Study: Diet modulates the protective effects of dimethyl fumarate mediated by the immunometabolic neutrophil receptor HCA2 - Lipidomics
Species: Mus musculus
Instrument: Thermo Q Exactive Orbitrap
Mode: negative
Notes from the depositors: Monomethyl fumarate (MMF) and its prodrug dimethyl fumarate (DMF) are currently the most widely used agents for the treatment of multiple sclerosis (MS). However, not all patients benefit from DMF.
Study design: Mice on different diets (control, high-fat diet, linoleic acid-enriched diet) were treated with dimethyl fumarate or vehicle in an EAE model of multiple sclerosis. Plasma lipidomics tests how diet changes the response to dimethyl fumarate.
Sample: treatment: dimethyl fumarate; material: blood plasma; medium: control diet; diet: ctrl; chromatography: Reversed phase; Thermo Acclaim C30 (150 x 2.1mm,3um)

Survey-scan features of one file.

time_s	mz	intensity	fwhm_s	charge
723	1816.1955	1.0e5	11	1
723	1884.1827	8.5e4	11	1
723	1213.5388	6.6e4	18	-
723	1346.5399	5.8e4	20	-
723	1614.2076	5.6e4	11	-
723	1820.1789	5.6e4	11	-
723	1254.5024	5.5e4	18	1
723	1322.4906	4.7e4	13	-
723	1281.5246	4.6e4	14	-
726	926.5733	3.6e5	17	1
726	994.5579	2.8e5	17	1
726	1140.5620	2.4e5	17	1
726	1062.5438	2.1e5	20	1
726	1208.5501	1.6e5	17	1
726	1130.5279	1.3e5	17	1
726	1276.5391	9.7e4	15	1
726	1238.5191	7.4e4	23	-
726	786.6151	6.6e4	10	-
726	885.6036	6.2e4	17	-
726	1468.4981	5.1e4	20	-
726	1267.5042	4.8e4	12	-
726	1222.5661	4.4e4	17	-
729	772.6338	1.1e5	12	1
729	1198.5195	1.1e5	10	1
729	818.6340	1.0e5	12	-
729	1103.5450	9.1e4	23	-
729	1006.5331	5.1e4	12	-
729	953.5906	4.6e4	12	-
731	889.5853	3.0e5	15	1
731	792.5582	2.8e5	15	1
731	768.5208	1.6e5	15	1
731	904.5352	1.2e5	9	1
731	730.5428	1.2e5	15	-
731	895.6300	8.8e4	15	-
731	588.8999	8.4e4	17	-
731	1171.5344	6.1e4	23	-
731	452.9243	4.1e4	12	-
733	1048.5143	5.5e5	13	1
733	836.5454	2.3e5	12	1
733	1184.4880	2.2e5	9	1
733	972.5246	8.8e4	9	-
733	1320.4573	8.0e4	9	-
733	520.9117	7.6e4	17	-
733	1588.1738	7.4e4	23	1
733	836.5097	7.4e4	9	-
733	1253.4770	7.2e4	9	-
733	884.6000	7.0e4	9	-
733	929.5297	6.1e4	9	-
733	1065.5027	5.9e4	9	-
733	1522.1614	4.3e4	9	-
733	1306.5038	4.1e4	20	-
735	1116.5012	3.7e5	13	1
735	738.5109	3.3e5	13	1
735	834.5233	1.7e5	9	-
735	970.4979	1.2e5	9	-
735	861.5429	1.2e5	9	-
735	922.5435	1.2e5	10	-
735	997.5164	6.7e4	9	-
735	974.5136	5.9e4	9	-
735	934.6175	5.8e4	25	-
735	952.5863	5.3e4	9	-
735	656.8880	5.3e4	12	-
735	1008.5396	4.0e4	9	-
738	866.6311	4.2e5	30	1
738	726.5468	3.2e5	20	1
738	956.6783	2.5e5	13	1
738	854.5556	1.9e5	13	1
738	1253.5406	1.1e5	24	-
738	990.5295	7.9e4	10	-
738	1065.5610	6.5e4	31	-
738	794.5347	4.9e4	17	-
741	1048.5732	7.7e5	24	1
741	814.5998	7.0e5	18	1
741	1116.5600	4.3e5	26	1
741	834.5732	3.5e5	18	1
741	976.5901	2.1e5	21	1
741	902.5660	1.6e5	21	1
741	1044.5758	1.4e5	21	1
741	756.5566	1.1e5	16	-
741	970.5549	1.0e5	21	-
741	1038.5410	9.2e4	21	1
741	1112.5618	7.2e4	21	-
741	1657.2309	6.3e4	16	-
741	938.5404	5.5e4	28	-
741	997.5732	5.5e4	21	-
741	1133.5482	4.5e4	21	-
744	2280.4939	5.9e5	13	1
744	343.9955	5.4e5	208	1
744	1549.3811	5.4e5	10	1
744	1514.8853	5.1e5	10	2
744	954.5097	5.1e5	16	1
744	908.6028	4.5e5	21	1
744	293.1763	3.8e5	19	1
744	780.5946	3.6e5	19	1
744	870.6697	3.4e5	10	-
744	1550.1528	2.8e5	13	1
744	764.5280	2.8e5	13	1
744	2348.4831	2.7e5	13	1
744	822.6041	2.7e5	16	1
744	1881.6918	2.5e5	10	-
744	1582.8743	2.3e5	10	2
744	1022.4982	2.3e5	16	1
744	1162.7529	2.3e5	10	1
744	2417.4670	2.3e5	13	-
744	982.6929	2.2e5	13	1
744	1644.2271	2.2e5	16	1
744	1618.1407	2.1e5	13	1
744	1482.0908	2.0e5	13	-
744	1949.1823	2.0e5	10	1
744	1916.1849	1.8e5	16	1
744	315.0420	1.7e5	34	-
744	1522.9021	1.7e5	13	1
744	1562.8967	1.7e5	16	1
744	835.5263	1.6e5	20	-
744	1712.2118	1.5e5	16	1
744	1780.1988	1.4e5	16	1
744	808.5068	1.4e5	16	-
744	870.5516	1.4e5	21	1
744	1686.1249	1.3e5	10	-
744	370.2249	1.3e5	13	-
744	1984.1769	1.2e5	28	1
744	1090.4832	1.1e5	19	1
744	370.4755	1.1e5	13	-
744	861.5997	1.1e5	21	-
744	2267.4837	1.0e5	10	1
744	339.2004	1.0e5	30	-
744	311.1691	9.9e4	30	-
744	2318.5020	9.6e4	18	1
744	1481.1430	9.5e4	13	-
744	2052.1540	9.3e4	19	-
744	1848.1853	8.7e4	16	1
744	888.6341	8.5e4	13	-
744	2292.4915	8.1e4	13	1
744	1916.6859	8.1e4	24	2
744	2278.5095	7.4e4	13	-
744	1399.8730	7.2e4	13	-
744	873.6726	6.8e4	18	-
744	929.5882	6.7e4	19	-
744	1971.1489	6.1e4	18	-
744	1566.8617	5.7e4	18	-
744	1333.2203	5.4e4	16	-
748	780.5576	5.7e5	15	1
748	950.6139	5.2e5	19	1
748	1684.8547	2.7e5	19	1
748	1617.3695	2.6e5	13	-
748	1018.6032	2.3e5	24	1
748	1086.5903	1.7e5	24	1
748	848.5829	1.5e5	19	-
748	378.1542	1.2e5	37	-
748	1264.7328	1.1e5	13	2
748	1651.3617	1.0e5	13	2
748	932.9134	9.5e4	16	-
748	1158.4721	8.3e4	16	-
748	1106.5304	6.9e4	21	-
748	1630.8810	6.7e4	16	-
748	995.6051	5.7e4	16	-
748	311.2022	5.5e4	24	-
748	972.5591	5.4e4	16	-
748	459.3281	4.3e4	31	-
748	896.6378	4.2e4	28	-
751	1464.8985	4.9e5	13	1
751	1184.5483	2.6e5	26	1
751	1252.5363	1.7e5	30	-
751	1752.8441	8.9e4	16	1
751	1042.5557	6.4e4	19	-
751	1198.5641	5.2e4	19	-
754	810.6048	4.2e5	25	1
754	702.5471	2.2e5	24	1
754	1320.5243	9.4e4	21	-
754	1154.5781	7.6e4	36	1
757	897.6352	7.1e5	14	1
757	965.6223	4.0e5	14	1
757	892.6461	3.0e5	21	1
757	1033.6103	2.6e5	14	1
757	1101.5968	1.5e5	14	1
757	822.5702	1.2e5	14	-
757	1169.5851	1.0e5	11	-
757	1502.8809	8.7e4	11	-
759	769.6250	6.2e5	18	1
759	1658.8402	3.0e5	15	1
759	1277.8114	2.8e5	11	1
759	714.5107	2.6e5	15	1
759	1557.8626	2.2e5	17	-
759	1536.8801	1.9e5	11	1
759	932.6788	1.5e5	11	-
759	1468.3882	1.3e5	11	-
759	1496.8842	1.2e5	11	1
759	974.6135	1.2e5	11	-
759	1373.8527	9.6e4	11	1
759	1633.9599	8.0e4	11	-
759	1604.8690	8.0e4	11	-
759	1539.8487	5.0e4	24	-
762	1010.5559	5.3e5	16	1
762	908.6396	4.6e5	16	1
762	1078.5444	3.1e5	13	1
762	610.5432	3.1e5	13	-
762	2217.4643	2.9e5	13	-
762	848.6239	2.1e5	37	1
762	1146.5314	1.9e5	13	1
762	1007.5968	1.5e5	16	-
762	1214.5187	1.2e5	13	-
762	1075.5807	9.0e4	13	-
762	1918.1730	7.3e4	28	-
762	1042.6015	6.2e4	11	-
762	1836.1787	5.3e4	11	-
765	743.6087	6.0e5	18	1
765	871.6227	5.7e5	32	1
765	1438.8813	3.3e5	16	1
765	884.5996	3.2e5	16	1
765	939.6068	2.3e5	16	-
765	820.6125	1.5e5	16	-
765	2310.4648	1.4e5	13	1
765	1143.7468	1.0e5	13	2
765	2379.4503	9.4e4	13	-
769	794.5337	7.4e5	13	1
769	756.5564	5.9e5	16	1
769	1662.1856	3.8e5	16	1
769	756.5925	3.2e5	19	1
769	2242.4760	3.0e5	16	1
769	862.5195	2.9e5	13	-
769	1730.1729	2.4e5	19	1
769	1866.1446	1.6e5	10	-
769	740.5268	1.5e5	13	-
769	1798.1586	1.4e5	13	1
769	1591.2394	1.2e5	19	1
769	812.5816	1.1e5	19	-
769	1727.2192	8.8e4	22	1
772	361.1638	5.7e5	67	1
772	1594.1994	5.1e5	16	1
772	1540.1680	4.9e5	13	1
772	914.6136	3.7e5	23	1
772	1514.1520	3.3e5	13	-
772	888.5345	3.2e5	13	1
772	794.5714	2.9e5	16	1
772	1608.1521	2.6e5	13	1
772	1486.9015	2.2e5	12	1
772	1617.2558	2.0e5	16	1
772	1647.2329	1.9e5	19	1
772	1605.2257	1.9e5	19	1
772	1678.1662	1.8e5	16	1
772	832.5029	1.8e5	19	-
772	1746.1523	1.6e5	16	1
772	746.5169	1.6e5	13	-
772	959.5561	1.5e5	29	-
772	894.6223	1.5e5	25	1
772	1632.2131	1.5e5	13	1
772	917.5859	1.4e5	28	-
772	1660.2368	1.3e5	19	-
772	962.5697	1.2e5	19	-
772	1131.6044	1.2e5	19	-
772	1685.2395	1.2e5	16	1
772	1604.2211	1.2e5	13	-
772	1841.1721	1.1e5	23	1
772	1672.2157	1.1e5	13	-
772	946.5845	1.1e5	24	-
772	1773.1784	1.0e5	26	-
772	405.1900	7.4e4	41	-
772	1963.1591	6.8e4	22	-
772	893.5719	6.0e4	19	-
775	1824.1758	6.5e5	23	1
775	822.5818	6.2e5	23	1
775	971.6641	6.2e5	13	1
775	2431.8657	5.3e5	12	1
775	847.6262	5.1e5	19	-
775	1892.1597	3.4e5	23	1
775	2498.8517	3.3e5	13	1
775	890.5692	3.2e5	26	1
775	849.5946	3.1e5	23	1
775	2475.8001	2.4e5	12	1
775	2407.8092	2.2e5	12	1
775	876.6346	2.1e5	23	1
775	2611.7699	1.7e5	12	1
775	2543.7883	1.7e5	12	1
775	1251.7904	1.4e5	13	-
775	1705.1914	1.4e5	12	1
775	768.5582	1.3e5	13	-
775	1563.2205	1.3e5	12	-
775	978.5422	1.2e5	19	-
775	2679.7523	1.0e5	16	1
775	1046.5262	9.5e4	22	-
775	1098.5428	9.1e4	29	-
775	840.5737	8.8e4	22	-
775	1906.1847	8.3e4	19	1
775	2748.7416	7.7e4	12	-
775	1882.1293	7.6e4	23	1
778	1847.2284	5.6e5	19	1
778	1666.3228	5.2e5	13	1
778	836.5817	5.1e5	19	1
778	869.6770	3.6e5	19	1
778	1734.3093	3.5e5	16	1
778	886.5992	2.8e5	16	1
778	2566.8406	2.6e5	13	1
778	1802.2961	2.4e5	16	1
778	937.6632	2.3e5	16	1
778	1237.8183	2.1e5	13	-
778	2591.8910	1.9e5	13	-
778	2523.9167	1.8e5	13	-
778	1701.2201	1.7e5	19	1
778	2634.8196	1.7e5	13	1
778	773.5352	1.6e5	16	-
778	2702.8011	1.3e5	13	1
778	985.5734	1.3e5	35	1
778	938.6148	1.3e5	29	-
778	1769.2060	1.1e5	23	1
778	900.6897	1.1e5	16	-
778	899.6889	1.0e5	16	-
778	1793.2607	9.6e4	16	-
778	846.5665	9.5e4	26	-
778	940.6352	9.4e4	28	-
778	2770.7810	8.6e4	13	1
778	1814.1433	7.9e4	19	1
778	1014.5739	6.8e4	34	-
781	1915.2161	3.7e5	19	1
781	982.6001	2.9e5	26	1
781	788.5622	2.6e5	14	-
781	786.6034	2.5e5	23	-
781	1983.2011	2.0e5	19	1
781	1960.1465	2.0e5	26	1
781	913.6219	2.0e5	19	-
781	832.6754	1.9e5	23	-
781	1870.2840	1.7e5	16	1
781	981.6063	1.5e5	19	-
781	2051.1871	1.2e5	13	1
781	1005.6542	1.1e5	20	-
781	960.5578	1.1e5	32	-
781	2119.1750	1.0e5	13	-
781	1030.5553	9.2e4	22	1
781	1837.1862	8.8e4	26	1
781	1076.6084	8.2e4	31	-
781	1008.6242	8.0e4	25	-
781	1166.5294	7.9e4	25	-
781	918.5887	6.5e4	34	-
785	1127.6106	6.7e5	20	1
785	1172.5457	6.6e5	32	1
785	1240.5319	3.5e5	23	1
785	1195.5994	3.5e5	20	1
785	958.5573	2.5e5	32	-
785	1263.5857	2.5e5	16	1
785	1050.5884	2.1e5	32	1
785	1308.5200	2.1e5	31	1
785	1118.5756	1.9e5	37	1
785	1026.5446	1.8e5	35	1
785	1094.5270	1.5e5	38	1
785	1049.5933	1.3e5	16	-
785	2028.1313	1.3e5	26	1
785	1186.5658	1.3e5	21	1
785	1376.5072	1.3e5	24	-
785	1053.5598	1.2e5	41	1
785	861.6741	1.1e5	13	-
785	1331.5732	1.1e5	22	1
785	1141.6262	1.1e5	17	-
785	1121.5458	1.0e5	21	-
785	2096.1192	9.9e4	22	-
785	1073.6370	9.5e4	22	1
785	1162.5150	8.7e4	37	-
785	1974.1743	8.4e4	17	-
785	1117.5802	8.4e4	19	-
788	826.6447	6.6e5	13	1
788	780.6382	4.0e5	13	1
788	1254.5544	9.5e4	26	-
788	1230.5049	8.7e4	13	-
788	1444.4987	8.2e4	28	-
788	1298.4914	5.9e4	18	-
788	1512.4817	5.1e4	28	-
792	928.5716	2.7e5	15	1
792	1211.8031	2.7e5	13	1
792	718.5415	2.0e5	15	1
792	1548.8789	1.7e5	15	-
792	1165.7960	1.6e5	13	1
792	996.5589	1.4e5	12	1
792	709.5549	1.3e5	9	-
792	1550.8893	1.3e5	12	1
792	760.5667	1.1e5	12	-
792	1783.2121	8.7e4	12	-
792	1714.2183	8.7e4	12	1
792	1646.2339	8.3e4	12	-
792	1851.1979	7.8e4	12	-
792	1918.1817	7.1e4	15	-
792	1808.2184	5.1e4	12	-
794	864.5372	4.1e5	15	1
794	932.5256	3.2e5	15	1
794	1000.5128	1.9e5	15	1
794	1068.5001	1.2e5	15	-
794	872.6401	1.1e5	14	-
794	822.6120	9.1e4	14	-
794	786.5263	7.6e4	15	-
794	1753.2306	7.6e4	15	-
794	1136.4873	6.8e4	11	-
794	1987.1710	6.1e4	15	-
794	896.6422	5.6e4	11	-
794	1889.2032	5.1e4	11	-
798	965.6229	7.4e5	19	1
798	754.6229	7.3e5	14	1
798	776.5630	5.9e5	14	1
798	1033.6105	4.9e5	19	1
798	950.6140	4.0e5	17	1
798	1101.5980	3.6e5	16	1
798	1169.5861	2.5e5	16	1
798	1018.6027	2.5e5	19	1
798	790.6012	2.0e5	15	1
